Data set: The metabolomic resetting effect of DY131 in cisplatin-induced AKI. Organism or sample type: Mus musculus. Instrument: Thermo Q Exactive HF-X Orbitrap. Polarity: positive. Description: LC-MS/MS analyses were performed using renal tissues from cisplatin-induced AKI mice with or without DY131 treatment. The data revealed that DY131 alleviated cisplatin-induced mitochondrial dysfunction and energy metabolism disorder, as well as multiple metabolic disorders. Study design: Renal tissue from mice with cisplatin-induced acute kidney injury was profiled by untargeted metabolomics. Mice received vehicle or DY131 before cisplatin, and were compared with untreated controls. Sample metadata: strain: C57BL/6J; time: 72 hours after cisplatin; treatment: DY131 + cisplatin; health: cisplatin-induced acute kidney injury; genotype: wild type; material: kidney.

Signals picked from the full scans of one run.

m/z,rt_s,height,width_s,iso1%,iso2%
626.5,123,9.3e4,11,-,-
652.4,124,3.2e5,15,-,-
730.5,124,1.6e5,12,-,-
465.3,125,7.9e4,13,-,-
166.0,126,2.1e5,16,-,-
653.4,126,1.3e5,16,-,-
726.5,127,3.2e5,43,-,-
625.5,127,1.6e5,31,-,-
241.0,127,9.8e4,8,-,-
139.1,128,1.1e5,58,-,-
84.1,129,2.2e5,47,-,-
143.1,129,5.9e4,18,-,-
80.1,129,5.8e4,9,-,-
244.3,130,3.8e5,6,-,-
232.1,130,3.1e5,18,-,-
162.1,130,2.2e5,14,-,-
623.5,130,1.1e5,24,-,-
423.3,130,9.9e4,7,-,-
302.3,132,2.9e5,4,-,-
167.1,132,1.2e5,21,-,-
140.1,133,2.8e5,8,-,-
180.1,133,7.6e4,27,-,-
171.1,134,1.8e5,16,-,-
628.5,134,1.2e5,43,-,-
337.3,134,1.1e5,7,-,-
194.2,134,1.1e5,19,-,-
399.2,135,2.0e5,7,-,-
600.5,135,8.5e4,43,-,-
487.3,135,5.3e4,14,-,-
696.4,135,2.8e5,12,-,-
100.1,135,1.1e5,33,-,-
224.1,135,6.9e4,27,-,-
137.0,136,2.9e5,10,-,-
251.1,136,2.3e5,9,-,-
700.5,136,1.8e5,26,-,-
399.2,136,1.6e5,8,-,-
399.7,136,9.9e4,7,-,-
207.2,136,8.0e4,20,-,-
601.5,136,7.8e4,5,-,-
771.6,137,2.2e5,6,-,-
140.1,138,2.4e5,7,-,-
81.0,138,9.4e4,17,-,-
599.5,140,2.1e5,32,-,-
626.5,140,8.5e4,8,-,-
211.1,141,1.2e5,12,-,-
337.2,141,7.6e4,24,-,-
90.1,142,1.7e5,22,-,-
113.0,142,8.5e4,10,-,-
366.3,144,2.2e5,4,-,-
370.7,144,1.6e5,9,-,-
218.1,144,8.4e4,12,-,-
467.3,144,8.3e4,10,-,-
379.2,145,3.4e5,9,-,-
379.7,145,2.0e5,10,-,-
421.8,145,1.1e5,13,-,-
743.5,145,3.2e5,12,-,-
702.5,145,2.2e5,28,-,-
771.6,145,1.8e5,6,-,-
340.3,145,1.2e5,5,-,-
237.2,145,6.8e4,23,-,-
720.6,146,2.8e5,23,-,-
718.6,146,2.4e5,29,-,-
421.3,146,1.9e5,14,-,-
212.1,146,1.2e5,14,-,-
196.0,146,4.5e4,5,-,-
601.5,147,1.1e5,14,-,-
412.7,147,6.2e4,13,-,-
398.8,148,7.2e4,10,-,-
199.2,148,5.0e4,8,-,-
83.1,150,3.5e5,56,-,-
340.1,150,1.2e5,38,-,-
98.1,150,1.0e5,15,-,-
392.7,150,9.4e4,13,-,-
703.5,150,9.3e4,42,-,-
730.5,151,3.9e5,24,-,-
721.6,151,1.6e5,20,-,-
200.0,151,1.3e5,16,-,-
719.6,151,1.2e5,25,-,-
704.5,151,9.3e4,19,-,-
692.6,151,7.7e4,16,66,-
575.5,151,6.7e4,15,-,-
235.1,152,1.8e5,7,-,-
303.1,152,7.5e4,21,-,-
603.5,152,5.5e4,9,-,-
489.3,152,4.8e4,8,-,-
171.1,153,1.8e5,29,-,-
260.1,153,1.2e5,14,-,-
132.1,153,1.0e5,32,-,-
360.3,153,5.1e4,7,-,-
208.2,154,2.7e5,52,16,-
169.1,154,2.3e5,25,-,-
113.1,154,1.3e5,14,-,-
89.1,154,9.6e4,24,-,-
207.1,154,8.9e4,5,-,-
96.0,154,4.5e4,8,-,-
717.5,155,1.8e5,20,-,-
326.1,155,1.4e5,20,-,-
258.1,155,1.4e5,13,-,-
288.3,155,1.3e5,22,-,-
285.1,155,2.9e5,27,-,-
99.1,155,2.7e5,26,-,-
443.3,155,2.2e5,12,-,-
866.6,155,1.8e5,17,-,-
401.8,155,1.5e5,12,-,-
95.1,155,1.4e5,6,-,-
443.8,155,1.3e5,10,-,-
142.1,155,9.3e4,24,-,-
141.1,155,5.6e4,18,-,-
434.8,155,5.5e4,5,-,-
138.1,156,1.7e5,39,-,-
160.1,156,1.5e5,14,-,-
253.1,156,1.1e5,7,-,-
97.0,157,3.7e5,108,-,-
191.1,157,2.8e5,5,-,-
290.1,157,2.2e5,8,-,-
247.1,157,1.2e5,15,-,-
283.1,157,8.8e4,6,-,-
116.1,157,6.3e4,8,-,-
129.1,158,2.9e5,22,-,-
151.1,158,2.8e5,6,-,-
165.1,158,2.1e5,14,-,-
154.1,158,2.0e5,9,-,-
862.6,158,1.0e5,5,-,-
196.0,158,7.3e4,4,-,-
193.1,159,1.4e5,9,-,-
178.1,159,1.3e5,14,-,-
867.6,159,1.1e5,7,-,-
539.3,159,1.1e5,8,-,-
81.0,159,1.1e5,17,-,-
167.2,159,8.4e4,9,-,-
144.1,159,6.2e4,7,-,-
249.0,159,5.5e4,5,-,-
623.5,159,5.0e4,5,-,-
557.3,160,2.8e5,10,41,-
140.1,160,2.1e5,4,-,-
339.3,160,1.3e5,11,-,-
286.1,160,5.2e4,11,-,-
336.1,161,2.9e5,4,-,-
342.3,161,2.3e5,7,-,-
201.0,161,1.1e5,15,-,-
340.3,162,2.1e5,6,-,-
508.3,163,1.9e5,5,-,-
414.8,163,1.2e5,9,-,-
423.8,164,1.9e5,11,-,-
860.6,164,2.5e5,6,-,-
139.0,164,1.7e5,6,-,-
314.4,164,1.2e5,6,-,-
583.5,166,1.9e5,8,-,-
87.9,167,1.2e5,7,-,-
487.3,169,2.8e5,9,-,-
97.0,172,1.2e5,4,-,-
601.5,173,3.1e5,5,-,-
239.1,173,2.1e5,8,-,-
256.3,174,3.1e5,21,-,-
467.3,174,2.7e5,9,-,-
603.5,174,2.3e5,4,-,-
201.0,176,1.9e5,7,-,-
676.5,176,1.7e5,4,-,-
384.1,176,1.5e5,5,-,-
690.5,176,1.5e5,4,-,-
508.8,176,1.4e5,4,-,-
147.0,177,2.4e5,8,-,-
820.6,177,9.5e4,5,-,-
257.1,178,3.1e5,4,-,-
102.1,178,3.0e5,44,-,-
126.1,178,2.3e5,9,-,-
171.1,178,1.4e5,7,-,-
100.1,178,8.9e4,5,-,-
143.1,178,8.2e4,5,-,-
285.1,179,2.4e5,7,-,-
140.0,179,2.1e5,13,-,-
678.5,179,2.1e5,4,-,-
129.1,179,1.9e5,9,-,-
124.1,179,1.6e5,5,-,-
489.3,179,1.5e5,5,-,-
160.1,179,1.5e5,6,-,-
824.6,179,1.3e5,5,-,-
150.1,179,1.2e5,6,-,-
833.6,179,9.9e4,5,-,-
489.8,179,6.6e4,4,-,-
375.1,179,6.3e4,4,-,-
206.1,180,2.7e5,7,-,-
169.1,180,2.6e5,8,-,-
288.3,180,1.3e5,5,-,-
132.1,180,7.7e4,5,-,-
141.1,180,7.5e4,5,-,-
116.1,180,5.0e4,5,-,-
822.6,181,1.2e5,7,-,-
452.2,181,9.4e4,4,-,-
154.1,181,2.5e5,4,-,-
286.1,181,1.6e5,4,-,-
89.1,181,1.0e5,5,-,-
94.0,184,3.8e5,6,-,-
97.0,185,2.4e5,17,-,-
102.1,189,3.8e5,16,-,-
113.0,189,3.7e5,9,-,-
126.0,189,3.5e5,8,-,-
168.0,189,2.1e5,4,-,-
391.1,189,1.7e5,5,-,-
129.1,190,3.6e5,4,-,-
719.1,190,3.6e5,6,-,-
305.2,190,2.7e5,4,-,-
552.1,190,2.1e5,5,-,-
553.1,191,1.7e5,5,-,-
210.0,191,1.1e5,8,-,-
876.1,191,1.0e5,5,-,-
363.2,191,9.8e4,4,-,-
152.1,191,6.3e4,17,-,-
444.1,192,1.8e5,5,-,-
342.0,192,1.7e5,5,-,-
283.0,192,1.3e5,5,-,-
323.1,192,1.2e5,5,-,-
256.3,192,9.1e4,5,-,-
192.1,192,9.0e4,5,-,-
497.1,192,7.8e4,5,-,-
150.1,192,6.0e4,7,-,-
251.1,194,3.8e5,5,-,-
314.2,194,7.2e4,4,-,-
210.2,194,6.7e4,5,-,-
239.1,195,2.0e5,5,-,-
148.1,195,6.1e4,7,-,-
156.1,195,3.8e4,6,-,-
285.1,196,2.7e5,18,-,-
147.0,196,2.3e5,11,-,-
326.1,196,1.4e5,19,-,-
135.6,196,1.1e5,10,-,-
554.3,197,2.5e5,4,33,-
279.2,197,1.9e5,5,-,-
247.1,197,1.3e5,20,-,-
257.1,197,1.0e5,4,-,-
163.0,197,8.6e4,9,-,-
530.3,198,2.2e5,4,-,-
97.0,198,2.0e5,6,-,-
194.1,198,1.3e5,18,-,-
378.1,198,8.4e4,4,-,-
353.1,198,5.8e4,12,-,-
343.3,198,5.6e4,5,-,-
228.2,198,5.0e4,9,-,-
139.0,199,1.7e5,21,-,-
723.0,199,1.4e5,4,-,-
256.3,199,9.5e4,24,-,-
742.5,199,8.9e4,7,-,-
717.6,199,8.6e4,5,-,-
722.0,199,8.2e4,4,-,-
169.1,199,2.7e5,15,-,-
174.1,199,2.3e5,5,-,-
248.1,199,1.4e5,5,-,-
722.5,199,1.4e5,4,-,-
167.0,199,1.2e5,20,-,-
392.3,199,1.1e5,4,-,-
242.1,199,9.7e4,4,-,-
724.5,199,9.4e4,6,-,-
740.5,199,8.5e4,9,-,-
310.2,199,7.2e4,22,-,-
739.5,199,5.6e4,5,-,-
689.6,200,3.3e5,6,46,-
220.0,200,3.3e5,8,-,-
101.1,200,3.1e5,23,-,-
470.3,200,2.8e5,5,-,-
147.0,200,2.4e5,9,-,-
391.8,200,1.9e5,7,-,-
195.0,200,1.1e5,19,-,-
96.0,200,6.0e4,15,-,-
204.1,200,4.3e4,15,-,-
201.0,201,1.8e5,19,-,-
88.1,201,1.8e5,15,-,-
370.2,201,6.3e4,6,-,-
187.1,201,6.0e4,7,-,-
231.0,201,4.6e4,5,-,-
131.1,201,3.5e4,9,-,-
206.1,202,3.8e5,20,-,-
208.2,202,2.7e5,23,-,-
777.1,202,6.6e4,6,-,-
236.1,202,4.0e4,5,-,-
223.1,203,1.6e5,22,-,-
833.7,203,1.5e5,4,52,-
566.4,203,1.5e5,7,-,-
835.7,203,1.1e5,5,-,-
396.2,203,1.0e5,5,-,-
237.2,203,9.6e4,23,-,-
120.1,203,9.4e4,15,-,-
783.6,204,3.3e5,5,-,-
178.1,204,2.1e5,7,-,-
328.2,204,9.4e4,24,-,-
324.1,204,9.4e4,5,-,-
180.0,204,7.9e4,19,-,-
776.6,204,7.8e4,5,-,-
505.3,204,6.7e4,4,-,-
148.1,204,5.0e4,4,-,-
115.1,204,4.3e4,10,-,-
464.4,205,1.2e5,5,-,-
282.1,205,7.0e4,5,-,-
127.1,205,6.0e4,15,-,-
341.3,205,5.6e4,4,-,-
442.3,206,6.2e4,6,-,-
170.1,206,4.0e4,13,-,-
450.3,207,3.2e5,5,-,-
86.1,207,2.5e5,19,-,-
386.3,207,1.6e5,4,-,-
199.1,207,7.5e4,21,-,-
245.2,208,2.2e5,5,-,-
436.4,208,2.2e5,4,-,-
207.1,208,9.1e4,19,-,-
99.0,209,3.9e5,5,-,-
717.6,209,3.4e5,5,-,-
741.5,209,3.0e5,5,44,-
723.0,209,2.7e5,5,-,-
434.3,209,2.0e5,4,-,-
715.6,209,1.4e5,4,-,-
714.6,209,1.4e5,5,-,-
271.1,209,1.1e5,4,-,-
140.0,209,3.2e5,19,-,-
721.5,209,3.1e5,4,-,-
722.5,209,2.9e5,5,-,-
392.3,209,2.8e5,5,-,-
722.0,209,2.4e5,5,-,-
390.8,209,2.3e5,5,-,-
739.5,209,1.5e5,5,-,-
412.3,209,1.5e5,5,-,-
394.3,209,1.4e5,7,-,-
391.2,209,1.1e5,5,-,-
183.0,211,3.8e5,5,-,-
368.3,211,3.5e5,5,-,-
508.4,211,3.5e5,4,-,-
673.5,211,2.9e5,3,-,-
303.1,211,1.4e5,20,-,-
225.0,211,7.5e4,19,-,-
590.3,212,2.5e5,4,-,-
408.3,212,2.3e5,5,-,-
540.3,212,2.1e5,8,-,-
540.8,212,1.6e5,8,-,-
126.1,212,1.2e5,6,-,-
831.7,212,1.1e5,4,-,-
127.1,212,6.6e4,8,-,-
608.5,213,2.6e5,5,46,-
226.2,213,1.9e5,13,-,-
230.1,213,6.9e4,4,-,-
649.5,215,2.6e5,5,-,-
122.5,215,1.7e5,23,-,-
814.7,215,1.3e5,5,-,-
647.5,215,1.0e5,4,-,-
339.3,215,7.3e4,6,-,-
115.1,215,7.3e4,6,-,-
95.1,215,7.2e4,31,-,-
885.5,216,3.4e5,5,51,-
341.3,216,2.2e5,4,-,-
909.5,216,1.6e5,4,-,-
342.3,216,1.4e5,4,-,-
209.1,216,4.5e4,5,-,-
315.1,217,2.9e5,8,-,-
166.1,217,2.3e5,5,-,-
883.5,217,2.2e5,5,67,-
585.4,217,1.1e5,5,-,-
856.5,217,9.4e4,6,66,-
562.3,218,2.8e5,15,-,-
719.6,218,2.7e5,5,-,-
562.8,218,1.7e5,18,-,-
259.1,218,2.8e5,5,-,-
721.6,218,2.5e5,4,-,-
859.5,218,2.1e5,5,-,-
231.2,218,1.5e5,5,-,-
630.5,218,1.4e5,5,-,-
187.1,218,8.3e4,7,-,-
834.5,219,3.1e5,5,49,-
308.0,219,2.0e5,4,-,-
264.1,219,9.5e4,6,-,-
470.4,220,3.8e5,5,-,-
548.4,220,2.9e5,5,-,-
584.9,220,2.8e5,12,-,-
337.3,220,2.0e5,5,-,-
880.6,220,1.6e5,4,-,-
316.2,221,2.3e5,5,-,-
171.1,221,1.7e5,98,-,-
132.1,221,1.3e5,11,-,-
333.1,221,1.2e5,24,-,-
863.6,221,1.1e5,4,-,-
577.5,222,2.5e5,6,-,-
493.3,223,1.7e5,9,-,-
790.6,224,3.5e5,6,51,-
575.8,224,1.3e5,9,-,-
245.1,224,1.1e5,4,-,-
762.5,225,2.3e5,5,-,-
214.1,226,2.0e5,7,-,-
620.4,226,1.3e5,7,-,-
341.3,227,3.7e5,5,-,-
339.3,227,3.5e5,4,-,-
95.1,227,2.0e5,3,-,-
607.4,227,1.7e5,12,-,-
806.6,228,1.5e5,11,-,-
153.1,228,8.7e4,4,-,-
240.1,228,6.8e4,3,-,-
139.1,228,6.1e4,6,-,-
185.0,228,5.2e4,10,-,-
641.9,229,1.4e5,6,-,-
167.0,229,7.7e4,9,-,-
256.3,229,7.1e4,12,-,-
140.1,229,6.6e4,6,-,-
237.2,229,5.8e4,6,-,-
163.1,229,5.5e4,7,-,-
282.3,229,4.3e4,4,-,-
